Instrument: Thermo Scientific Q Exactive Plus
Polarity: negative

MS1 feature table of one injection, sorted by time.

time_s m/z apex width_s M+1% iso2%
796 403.2608 1.1e5 4 - -
797 745.1805 4.5e5 7 24 5
797 784.2141 2.1e5 6 30 -
797 317.2124 1.5e5 5 19 -
797 762.1927 1.2e5 6 27 -
797 326.9035 1.1e5 27 - -
797 293.2124 7.6e4 5 - -
798 520.2659 1.8e5 3 24 -
798 759.5332 1.3e5 7 47 -
798 497.3492 1.0e5 7 43 -
798 439.2468 1.0e5 5 33 -
798 538.1788 8.8e4 2 - -
798 463.3795 5.8e5 4 32 6
798 764.1909 4.4e5 3 26 -
798 697.5623 2.2e5 2 52 -
798 742.1480 1.9e5 2 - -
798 462.3222 1.2e5 2 - -
799 319.2281 1.3e5 12 20 -
799 809.2164 2.9e5 6 29 -
799 407.2029 2.8e5 2 19 -
799 572.1313 2.5e5 5 23 -
799 477.3587 2.4e5 9 33 -
799 371.1527 2.0e5 2 - -
799 317.2333 1.7e5 2 - -
799 446.2136 1.1e5 2 - -
799 562.3750 8.0e4 8 35 -
799 419.1587 7.3e4 2 - -
800 540.3309 7.6e5 3 - -
800 614.1229 5.9e5 5 17 -
800 541.3199 2.8e5 6 38 -
800 449.3273 2.5e5 3 29 -
800 315.2541 2.3e5 3 - -
800 587.1042 1.5e5 4 15 29
800 848.2530 1.2e5 5 31 -
800 665.1201 8.7e4 5 - -
800 465.3221 8.1e4 3 - -
801 101.9809 4.5e5 28 - -
801 845.2429 3.5e5 3 47 13
801 789.1931 3.0e5 3 27 -
801 257.2125 3.0e5 3 - -
801 469.3322 2.5e5 3 33 -
801 363.2155 2.1e5 3 - -
801 433.2960 1.9e5 5 - -
801 828.2056 1.6e5 3 31 -
801 267.1969 1.2e5 3 - -
801 806.1838 7.7e4 3 - -
801 515.3376 7.6e4 3 - -
802 378.2323 4.1e5 4 20 -
802 168.9868 1.2e5 28 - -
803 579.3806 3.5e5 2 39 -
803 311.2232 1.1e5 5 - -
803 146.9236 8.2e4 28 - -
803 253.9373 7.9e4 27 - -
803 618.3907 7.8e4 2 - -
803 399.2753 7.8e4 3 - -
803 355.9588 7.5e4 25 - -
804 678.1357 6.6e5 4 - -
804 581.0139 2.0e5 2 - -
804 651.1168 1.4e5 4 21 -
804 853.2326 1.3e5 3 34 -
804 571.1398 1.2e5 3 - -
804 873.2563 1.2e5 6 35 -
804 583.0111 1.1e5 2 - -
804 433.3323 9.1e4 6 35 -
804 411.3596 4.7e5 3 26 -
804 221.1550 2.4e5 3 14 -
804 497.2842 1.2e5 3 27 -
804 463.3435 1.1e5 3 31 -
805 439.2469 3.4e5 5 22 -
805 491.3381 2.2e5 5 33 -
805 729.1329 1.2e5 5 23 -
805 285.2075 1.0e5 3 - -
805 405.2261 1.6e5 4 26 -
805 173.9263 1.1e5 30 - -
806 742.1483 4.3e5 5 - -
806 726.1615 4.1e5 5 18 -
806 635.1522 7.1e5 2 22 -
806 674.1632 3.4e5 3 25 -
806 652.1426 1.4e5 3 - -
806 373.0455 1.3e5 2 - -
807 621.1252 5.3e5 2 32 -
807 191.0076 5.3e5 17 - -
807 1197.2763 3.2e5 2 69 -
807 485.1160 1.8e5 4 32 19
807 80.0118 1.3e5 5 - -
807 645.0264 1.2e5 3 - -
807 389.1973 1.1e5 3 - -
807 611.0963 8.4e4 3 - -
807 647.0238 8.2e4 2 - -
807 548.3528 8.1e4 3 - -
808 305.2125 1.7e5 3 - -
808 463.3797 1.7e5 4 35 -
808 539.3369 1.6e5 4 - -
808 517.3538 1.5e5 4 36 -
808 715.1293 1.3e5 4 - -
808 361.2388 1.2e5 4 - -
808 784.2144 1.1e5 4 - -
808 793.1687 1.0e5 4 29 -
808 743.1510 1.0e5 4 - -
808 495.2793 8.5e4 5 35 -
808 80.5754 7.9e4 5 - -
808 269.2125 4.2e5 3 16 -
808 478.2942 1.9e5 4 32 -
809 247.1706 8.2e5 3 17 -
809 699.1647 6.8e5 3 - -
809 738.1756 4.6e5 3 - -
809 243.1968 3.0e5 3 - -
809 303.2180 2.3e5 3 - -
809 716.1556 2.0e5 2 - -
809 469.2575 1.8e5 9 22 -
810 828.2058 6.5e5 4 32 6
810 436.2838 4.2e5 3 - -
810 347.2443 3.8e5 2 23 -
810 806.1844 3.5e5 4 27 -
810 293.2126 3.4e5 4 19 -
810 520.3648 2.5e5 4 28 -
810 564.3733 1.9e5 2 35 -
810 809.2168 1.4e5 7 - -
810 676.3752 9.6e4 3 - -
810 857.2079 9.5e4 4 - -
810 462.1810 8.7e4 3 37 -
810 779.1647 8.5e4 4 - -
810 405.3013 7.8e4 3 - -
811 391.2707 3.3e5 3 - -
811 435.2970 2.2e5 2 - -
811 566.3470 1.5e5 5 30 -
811 639.3967 1.3e5 3 - -
811 479.3222 1.3e5 3 - -
811 451.3070 1.0e5 4 - -
812 853.2327 5.9e5 4 31 5
812 763.1997 4.2e5 3 - -
812 802.2117 3.8e5 3 - -
812 892.2461 3.1e5 3 31 -
812 870.2239 2.1e5 3 26 -
812 597.1331 5.2e5 4 21 7
812 636.1438 1.3e5 3 - -
812 363.2756 1.2e5 2 - -
812 321.2438 9.9e4 10 19 -
813 373.0454 4.2e5 3 30 -
813 827.2138 2.5e5 4 - -
813 307.1226 2.3e5 4 13 9
814 917.2486 3.6e5 3 31 -
814 866.2508 2.5e5 3 34 -
814 956.2437 1.7e5 4 27 -
814 276.1970 1.6e5 3 - -
814 844.2297 1.2e5 3 - -
814 934.2399 1.1e5 4 36 -
814 437.3123 7.3e4 3 - -
814 343.2855 1.5e5 3 - -
814 298.0059 1.1e5 20 - -
814 419.0510 9.1e4 3 - -
815 365.2311 7.4e5 3 19 -
815 700.1562 3.8e5 5 26 5
815 930.2673 2.4e5 2 - -
815 981.2461 2.1e5 2 34 -
815 891.2540 2.0e5 2 - -
815 678.1356 1.8e5 4 - -
815 433.2185 1.7e5 3 23 -
815 908.2455 1.5e5 3 - -
815 1020.2589 9.9e4 3 32 -
815 397.1684 9.1e4 3 - -
815 404.2421 8.3e4 3 - -
815 998.2373 7.6e4 3 30 -
815 472.2296 7.6e4 3 - -
816 328.2496 8.4e5 3 17 -
816 645.0264 1.8e5 2 20 56
816 817.5771 1.1e5 7 46 -
816 673.0621 8.1e4 2 - -
816 481.2996 7.7e5 6 30 5
816 538.1791 4.3e5 3 37 16
816 523.3644 2.2e5 6 32 -
816 435.1519 1.4e5 4 32 -
816 391.2534 8.2e4 5 - -
816 1045.2617 7.4e4 3 36 -
817 725.1582 8.0e5 4 24 -
817 764.1913 6.3e5 3 31 -
817 742.1484 3.6e5 3 - -
817 416.2843 3.1e5 3 25 -
817 348.2216 2.5e5 5 15 -
817 146.9661 2.4e5 4 - -
817 471.3481 1.8e5 3 36 -
817 443.2783 1.7e5 3 - -
817 461.3277 1.4e5 14 - -
817 517.3539 1.3e5 3 - -
817 284.2234 1.2e5 2 - -
817 371.0663 1.0e5 3 - -
817 715.1296 9.7e4 3 - -
817 521.2213 8.4e4 3 - -
817 511.2658 8.3e4 2 - -
817 834.5689 7.9e4 4 45 -
817 955.2527 7.5e4 3 - -
818 507.3154 5.2e5 9 31 5
818 234.1502 1.7e5 3 - -
818 353.2313 1.5e5 3 - -
818 709.0391 1.3e5 4 - -
819 828.2058 5.0e5 3 28 6
819 806.1843 2.5e5 3 - -
819 502.3291 1.5e5 2 - -
819 463.3185 1.0e5 3 - -
819 491.2448 9.7e4 3 39 -
819 711.0361 7.4e4 4 - -
820 325.1085 4.1e5 2 20 -
820 419.3170 2.5e5 3 29 -
820 419.2808 2.0e5 2 23 -
820 853.2326 5.6e5 4 31 7
820 892.2460 2.8e5 4 34 7
820 870.2237 1.9e5 3 28 -
820 462.2995 1.0e5 3 32 -
820 313.2388 8.2e4 7 21 -
821 271.2282 2.9e5 3 18 -
821 347.2594 1.8e5 5 26 -
821 571.2893 1.4e5 6 27 -
822 917.2490 3.6e5 4 35 7
822 956.2441 1.9e5 3 36 7
822 934.2400 1.3e5 3 35 -
822 517.3540 1.2e5 2 33 -
822 578.3274 9.2e4 2 32 -
822 471.3482 1.6e5 3 33 -
822 539.3364 1.3e5 2 36 -
823 243.1967 8.0e5 2 13 -
823 379.1554 4.4e5 2 25 -
823 375.2543 2.5e5 3 26 -
823 475.3431 2.4e5 3 34 -
823 981.2463 2.0e5 4 32 -
823 363.2756 1.3e5 3 19 -
823 1020.2588 9.7e4 4 36 -
823 998.2371 8.3e4 3 29 -
824 645.3260 2.0e5 6 31 8
824 346.2390 1.5e5 2 24 -
824 419.2805 1.2e5 3 26 -
824 551.3054 8.1e4 7 34 -
825 165.0410 2.5e5 2 - -
825 312.2547 1.7e5 3 18 -
825 319.2281 1.3e5 2 23 -
826 257.2126 2.1e5 4 18 -
826 399.2543 1.7e5 4 28 -
826 1045.2614 1.5e5 5 36 -
826 891.2542 1.1e5 2 - -
826 151.9966 2.8e5 42 - -
826 287.9717 2.0e5 18 8 -
826 212.9374 1.8e5 9 - -
826 173.9786 1.7e5 18 - -
826 326.9826 1.3e5 10 - -
826 258.9951 1.0e5 18 - -
826 355.9589 1.0e5 17 - -
826 1109.2554 9.9e4 3 39 -
826 326.9035 7.7e4 18 - -
826 152.9782 1.8e5 44 - -
826 219.9842 1.5e5 40 - -
826 955.2522 9.2e4 2 - -
826 538.1792 9.2e4 4 41 -
827 295.2281 5.2e5 5 19 -
828 84.9908 7.9e5 36 - -
828 169.0257 6.2e5 4 7 -
828 432.2793 3.0e5 3 - -
828 248.9607 2.7e5 17 - -
828 367.1096 2.3e5 4 23 -
828 180.9734 2.3e5 35 - -
828 299.0959 2.2e5 3 - -
828 316.9479 1.6e5 15 - -
828 318.0698 1.6e5 3 - -
828 328.0987 1.6e5 4 - -
828 129.9758 1.3e5 29 - -
828 224.9374 8.5e4 51 - -
828 137.9178 7.7e4 11 - -
829 467.3048 4.5e5 3 29 30
829 494.3239 3.9e5 5 31 -
829 323.2595 1.3e5 3 19 -
829 538.3868 8.6e4 3 - -
830 331.2315 4.2e5 3 20 -
830 537.3283 3.5e5 4 28 -
830 257.2125 2.2e5 3 - -
830 317.2335 1.8e5 3 - -
830 576.3387 1.5e5 4 29 -
831 361.2598 3.7e5 3 22 -
831 493.3374 1.6e5 4 26 -
831 298.0059 1.2e5 7 - -
831 251.9483 1.2e5 6 - -
831 537.3628 9.2e4 3 - -
831 377.2911 8.4e4 4 - -
831 725.1579 7.5e4 4 - -
832 301.1662 7.7e5 3 14 -
832 656.2510 5.2e5 3 47 -
832 337.1431 4.6e5 3 - -
832 84.0077 3.8e5 6 - -
832 405.2860 3.7e5 3 23 -
832 271.2282 3.3e5 3 - -
832 449.3121 2.3e5 3 24 -
832 431.3278 2.2e5 5 - -
832 339.1398 1.8e5 3 - -
832 348.2216 1.6e5 8 - -
832 374.2008 1.2e5 5 27 -
832 80.0118 1.2e5 9 - -
832 488.3748 1.1e5 3 - -
832 853.2325 1.1e5 4 - -
832 789.1933 9.8e4 4 30 -
832 427.2815 8.4e4 4 22 -
832 545.3206 8.4e4 3 - -
832 401.0912 7.8e4 3 - -
832 463.3797 1.1e5 3 - -
832 249.1498 1.1e5 3 - -
832 917.2485 9.8e4 5 36 -
833 560.3593 5.3e5 3 37 -
833 543.3308 3.7e5 3 35 -
833 582.3413 2.0e5 3 40 -
833 360.2759 1.2e5 2 - -
833 981.2461 9.0e4 4 36 -
833 611.3175 7.6e4 3 - -
834 462.1808 2.6e5 3 28 -
834 423.1699 1.0e5 3 - -
834 212.9373 9.1e4 7 - -
834 321.2433 7.6e4 3 - -
834 446.3276 1.9e5 3 32 -
834 377.1643 9.5e4 3 - -
835 356.1867 2.2e5 2 - -
835 447.3482 1.0e5 2 - -
836 331.2311 3.7e5 3 - -
836 493.3535 1.7e5 3 38 -
836 569.3327 1.4e5 3 - -
836 416.2813 1.3e5 2 - -
836 689.4941 1.1e5 3 66 -
836 384.2759 5.9e5 5 24 -
836 365.2697 3.4e5 6 26 -
836 362.2551 2.7e5 3 - -
836 97.4392 2.2e5 3 - -
836 98.9391 1.3e5 6 - -
836 382.1816 1.2e5 3 - -
836 541.3206 1.1e5 8 - -
836 486.1929 1.0e5 4 - -
836 487.3432 1.0e5 4 - -
836 134.8651 9.6e4 6 - -
836 677.5242 9.3e4 25 - -
836 507.2732 8.7e4 7 - -
837 525.3076 5.7e5 3 25 13
837 412.3433 5.6e5 3 - -
837 399.1842 5.1e5 4 23 -
837 300.2556 4.3e5 4 - -
837 83.5108 3.4e5 3 - -
837 101.9337 3.0e5 5 - -
837 325.1837 2.4e5 4 23 -
837 440.1870 2.2e5 3 28 -
837 83.6222 1.9e5 3 - -
837 481.3537 1.8e5 3 - -
837 589.4476 1.7e5 4 37 -
837 187.9419 1.7e5 4 - -
837 299.8100 1.6e5 4 - -
837 469.3323 1.4e5 3 - -
837 562.2236 1.4e5 4 - -
837 490.3614 1.3e5 3 - -
837 265.1477 1.3e5 5 - -
837 810.5734 1.2e5 6 50 -
837 232.9317 1.1e5 4 - -
837 511.2657 1.1e5 6 - -
837 463.3432 9.6e4 3 - -
837 298.7143 8.8e4 4 - -
837 691.5397 8.0e4 7 62 -
837 479.3209 7.9e4 5 - -
837 339.1997 7.6e4 5 - -
837 773.5925 6.8e5 3 57 -
837 83.6237 5.5e5 3 - -
837 697.5385 4.5e5 4 46 -
837 533.3852 2.6e5 4 31 -
837 475.2161 2.2e5 4 24 -
837 489.3592 1.8e5 6 - -
837 483.2426 1.6e5 4 - -
837 535.4010 1.4e5 13 - -
837 495.3096 1.4e5 5 - -
837 508.3725 1.2e5 4 - -
837 561.4158 9.0e4 5 42 -
837 102.9319 8.4e4 4 - -
838 433.2958 5.0e5 4 - -
838 481.2808 3.6e5 3 - -
838 411.2669 1.5e5 4 - -
838 401.2700 8.8e4 3 - -
838 460.3068 7.8e4 6 - -
839 474.2862 3.6e5 2 31 -
839 345.2438 3.4e5 3 - -
839 479.3377 2.6e5 6 31 -
839 457.2575 2.4e5 2 22 -
839 461.3274 1.6e5 5 23 -
839 425.2466 1.5e5 2 - -
839 452.2652 1.2e5 2 - -
839 269.2126 1.5e5 4 16 -
839 146.9661 1.3e5 6 - -
839 496.2683 1.0e5 3 28 -
840 435.2341 2.1e5 5 23 -
840 406.2577 1.8e5 4 25 -
840 474.2456 1.2e5 4 32 -
840 451.3277 1.2e5 2 - -
840 405.2429 9.2e4 6 - -
840 588.3477 7.4e4 5 34 -
840 479.3016 7.3e4 4 - -
840 124.0016 5.4e5 2 - -
840 491.2446 1.9e5 3 35 -
841 437.2547 4.7e5 3 26 -
841 190.9287 1.7e5 5 - -
842 368.2809 3.2e5 2 23 -
842 480.3098 1.2e5 4 26 -
842 749.5952 9.5e4 3 65 -
842 673.5418 8.2e4 5 43 -
